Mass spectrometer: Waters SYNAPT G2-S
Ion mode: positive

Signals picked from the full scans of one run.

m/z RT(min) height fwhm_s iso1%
196.410 13.85 2.7e2 31 -
331.842 13.85 2.6e2 48 -
136.462 13.85 2.5e2 28 -
231.959 13.85 2.4e2 20 -
179.937 13.85 2.2e2 24 -
157.896 13.85 2.2e2 23 -
309.864 13.85 2.2e2 55 -
226.893 13.85 2.0e2 44 -
142.966 13.91 1.7e3 60 -
188.937 13.91 1.0e3 35 -
329.845 13.91 6.4e2 39 -
385.837 13.91 5.1e2 28 -
240.391 13.91 3.8e2 24 -
151.946 13.91 3.3e2 39 -
263.871 13.91 3.2e2 55 -
407.819 13.91 3.0e2 31 -
412.760 13.91 2.8e2 55 -
174.938 13.91 2.8e2 31 -
375.814 13.91 2.7e2 28 -
210.407 13.91 2.6e2 28 -
292.858 13.91 2.4e2 24 -
339.896 13.91 2.3e2 39 -
207.878 13.91 2.1e2 28 -
190.953 13.91 2.0e2 59 -
174.126 13.91 1.7e2 51 -
307.859 13.99 1.1e3 67 -
172.976 13.99 1.1e3 55 -
219.896 13.99 7.5e2 60 -
243.898 13.99 5.4e2 52 -
234.862 13.99 5.3e2 47 -
290.857 13.99 5.0e2 55 -
263.902 13.99 4.9e2 35 -
348.885 13.99 4.9e2 36 -
396.789 13.99 4.8e2 39 -
206.948 13.99 4.0e2 62 -
313.880 13.99 3.8e2 52 -
218.867 13.99 3.5e2 52 -
310.935 13.99 3.4e2 31 -
199.942 13.99 3.3e2 24 -
248.903 13.99 3.2e2 68 -
